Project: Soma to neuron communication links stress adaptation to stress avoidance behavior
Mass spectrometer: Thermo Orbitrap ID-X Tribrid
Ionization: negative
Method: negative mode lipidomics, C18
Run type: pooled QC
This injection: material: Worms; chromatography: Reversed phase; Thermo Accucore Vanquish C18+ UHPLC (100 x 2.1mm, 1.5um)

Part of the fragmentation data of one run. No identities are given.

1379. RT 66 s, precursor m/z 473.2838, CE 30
Product m/z Abundance
-----------------------
59.0139     100

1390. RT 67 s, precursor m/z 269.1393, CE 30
Product m/z Abundance
-----------------------
251.1631    65
269.1420    100

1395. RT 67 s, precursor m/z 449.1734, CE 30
Product m/z Abundance
-----------------------
59.0138     70
61.9883     100
87.0087     69
113.0611    27
141.0755    25
222.8030    31
226.8837    28
233.2879    27
367.0896    31
389.2698    48

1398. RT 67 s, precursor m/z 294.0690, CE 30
Product m/z Abundance
-----------------------
59.0137     5
88.0163     3
192.1159    4
193.1601    18
194.1619    6
204.2271    3
220.1479    5
221.1543    26
222.1583    18
234.1040    6
236.1058    31
237.1086    14
249.1853    4
250.1897    5
294.0709    100

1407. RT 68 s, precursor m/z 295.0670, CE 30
Product m/z Abundance
-----------------------
59.0139     26
217.8848    7
285.7407    7
287.0137    6
295.0690    100

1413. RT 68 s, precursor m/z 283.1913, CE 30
Product m/z Abundance
-----------------------
59.0138     65
83.0501     61
87.9133     30
99.0451     32
111.9053    26
141.1296    29
201.0261    100
239.2022    55
283.1921    100

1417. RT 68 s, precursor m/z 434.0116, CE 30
Product m/z Abundance
-----------------------
59.0138     7
61.9885     5
284.9751    7
285.9746    11
374.2448    100
434.0129    6

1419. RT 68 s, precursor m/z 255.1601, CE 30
Product m/z Abundance
-----------------------
87.0091     64
255.1616    100

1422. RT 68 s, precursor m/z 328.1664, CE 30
Product m/z Abundance
-----------------------
59.0138     13
284.1779    17
285.1612    15
286.1455    100

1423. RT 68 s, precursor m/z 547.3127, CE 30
Product m/z Abundance
-----------------------
59.0139     93
61.9887     97
87.0086     100
105.0792    65
173.0473    87

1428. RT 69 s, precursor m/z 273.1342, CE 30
Product m/z Abundance
-----------------------
57.0345     25
59.0138     100
87.0089     38
213.0771    72
273.1364    97

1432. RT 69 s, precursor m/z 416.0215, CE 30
Product m/z Abundance
-----------------------
59.0138     100
104.9897    5
150.8184    5
299.3207    5
380.0106    6
407.3337    5

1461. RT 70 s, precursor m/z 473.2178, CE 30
Product m/z Abundance
-----------------------
59.0139     100

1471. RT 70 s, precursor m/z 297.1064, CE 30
Product m/z Abundance
-----------------------
59.0138     56
67.8978     33
163.0339    100
211.9729    41

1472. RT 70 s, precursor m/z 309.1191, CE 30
Product m/z Abundance
-----------------------
59.0138     100
249.0993    13
291.0910    34
291.1970    7

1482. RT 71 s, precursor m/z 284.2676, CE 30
Product m/z Abundance
-----------------------
57.0348     10
59.0138     21
71.0514     10
267.1972    10
284.2677    100

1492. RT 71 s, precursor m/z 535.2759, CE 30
Product m/z Abundance
-----------------------
57.0346     3
57.9510     3
59.0140     5
72.8787     3
99.0453     3
121.0294    100
226.7802    3
241.9439    3
258.8920    3

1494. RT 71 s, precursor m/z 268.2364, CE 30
Product m/z Abundance
-----------------------
62.4450     24
62.4492     26
129.3633    29
268.2375    100

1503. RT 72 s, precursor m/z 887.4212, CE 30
Product m/z Abundance
-----------------------
123.6469    98
134.0226    89
327.7987    100
338.5901    93

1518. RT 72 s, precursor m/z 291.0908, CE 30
Product m/z Abundance
-----------------------
59.0138     30
64.9882     21
125.8575    18
137.0989    26
165.9926    19
259.0918    20
291.0911    100

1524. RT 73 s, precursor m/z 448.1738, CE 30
Product m/z Abundance
-----------------------
61.9883     100
78.9590     11
115.1208    3
152.9966    13
169.8473    3
171.0067    13
225.0080    6
226.0090    6
298.0434    4
374.2087    5

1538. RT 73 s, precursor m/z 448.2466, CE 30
Product m/z Abundance
-----------------------
59.0139     7
61.9883     100
74.8824     3
78.9592     5
81.1114     2
87.0087     3
143.1414    3
152.9960    11
171.0071    6
225.0092    6
226.0085    7
241.7275    3
349.8756    3
367.0882    4
448.2473    52

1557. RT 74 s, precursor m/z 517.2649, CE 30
Product m/z Abundance
-----------------------
59.0137     100
61.9884     61
87.0085     48
102.0724    40
103.0401    87
127.0406    53

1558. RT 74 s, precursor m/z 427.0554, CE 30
Product m/z Abundance
-----------------------
50.9430     17
59.0138     71
85.8874     15
129.1623    14
205.1605    60
367.0901    54
427.0559    100

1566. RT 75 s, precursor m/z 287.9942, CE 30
Product m/z Abundance
-----------------------
59.0138     100
129.0923    14
227.9734    16

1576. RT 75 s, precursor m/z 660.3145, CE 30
Product m/z Abundance
-----------------------
184.1003    9
410.8194    10
660.3163    100

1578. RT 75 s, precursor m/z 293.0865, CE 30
Product m/z Abundance
-----------------------
59.0138     100
149.0093    2
193.1604    3
217.0723    4
233.1034    81

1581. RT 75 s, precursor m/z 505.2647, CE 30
Product m/z Abundance
-----------------------
59.0140     61
61.9885     58
87.0091     45
119.0351    55
350.7086    36
434.9155    39
487.0228    100
488.0253    52

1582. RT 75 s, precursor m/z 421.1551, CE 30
Product m/z Abundance
-----------------------
59.0140     89
87.0089     96
187.8396    84
231.1401    100

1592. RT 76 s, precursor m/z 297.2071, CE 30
Product m/z Abundance
-----------------------
59.0139     82
112.0480    54
121.0294    100
130.1583    56
215.0938    87
297.2057    96

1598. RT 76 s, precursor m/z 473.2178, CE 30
Product m/z Abundance
-----------------------
59.0139     100

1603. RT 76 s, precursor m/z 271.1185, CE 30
Product m/z Abundance
-----------------------
87.0092     49
102.0835    31
103.8982    27
109.8602    28
271.1208    100

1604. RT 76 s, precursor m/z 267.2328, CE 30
Product m/z Abundance
-----------------------
66.4876     4
267.2324    100

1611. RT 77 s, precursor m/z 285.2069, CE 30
Product m/z Abundance
-----------------------
59.0139     53
285.2068    100

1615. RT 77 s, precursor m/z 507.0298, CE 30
Product m/z Abundance
-----------------------
59.0138     11
61.9884     9
121.0296    17
162.0612    6
234.0263    6
284.9746    100
322.8618    7
358.9981    7

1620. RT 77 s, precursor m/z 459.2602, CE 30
Product m/z Abundance
-----------------------
59.0139     100
72.9930     60
81.9308     42
87.0083     51
168.1962    36
177.9417    39
305.7371    39
441.0761    37

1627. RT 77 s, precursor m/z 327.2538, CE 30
Product m/z Abundance
-----------------------
59.0139     55
127.9837    24
152.0401    19
327.2574    100

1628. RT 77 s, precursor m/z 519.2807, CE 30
Product m/z Abundance
-----------------------
59.0137     100
61.9884     47
113.0608    38
238.2729    43
293.2623    55
304.0002    40
501.0695    44

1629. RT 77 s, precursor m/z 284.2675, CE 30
Product m/z Abundance
-----------------------
59.0139     10
62.0454     10
87.0090     16
121.0292    12
284.2669    100

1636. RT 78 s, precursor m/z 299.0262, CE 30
Product m/z Abundance
-----------------------
59.0140     50
119.9916    13
174.9907    17
217.0032    100
266.2861    18
282.9959    34
299.0255    81

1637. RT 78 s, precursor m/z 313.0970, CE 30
Product m/z Abundance
-----------------------
59.0139     44
79.9572     60
91.0224     42
103.8755    12
143.9015    100
295.2295    17
313.0957    18

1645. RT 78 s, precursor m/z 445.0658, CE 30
Product m/z Abundance
-----------------------
59.0138     100
355.1115    2
355.1678    44
385.1782    25
427.0542    5

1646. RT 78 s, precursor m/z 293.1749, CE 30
Product m/z Abundance
-----------------------
59.0138     100
217.0722    4
233.1034    85
234.1049    3

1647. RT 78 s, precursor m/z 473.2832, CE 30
Product m/z Abundance
-----------------------
59.0138     100
473.2838    5

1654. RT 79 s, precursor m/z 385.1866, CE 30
Product m/z Abundance
-----------------------
59.0139     64
291.7396    37
293.0713    66
367.0888    100

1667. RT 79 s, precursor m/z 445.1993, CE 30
Product m/z Abundance
-----------------------
59.0140     3
61.9883     100
127.0942    2
201.0721    2
225.0076    13
226.0083    10

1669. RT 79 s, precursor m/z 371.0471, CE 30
Product m/z Abundance
-----------------------
59.0138     37
87.0086     11
249.8472    8
353.0370    100

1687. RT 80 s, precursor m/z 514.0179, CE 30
Product m/z Abundance
-----------------------
61.9884     100
85.2472     18
143.3210    16
350.9377    18

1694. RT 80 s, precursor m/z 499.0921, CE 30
Product m/z Abundance
-----------------------
59.0136     11
61.9885     9
68.9958     21
78.9593     16
80.0329     6
94.0250     7
112.9855    100
152.9966    12
171.0066    22
222.1735    6

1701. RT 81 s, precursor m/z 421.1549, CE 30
Product m/z Abundance
-----------------------
59.0139     73
80.9650     73
85.9537     44
87.0700     42
121.0282    56
162.8639    48
293.0678    46
367.0891    100
381.9400    49

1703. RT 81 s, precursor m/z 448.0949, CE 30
Product m/z Abundance
-----------------------
59.0139     8
61.9883     100
119.9332    4
225.0086    15
226.0089    12
273.1147    3
326.8452    4
420.4422    3
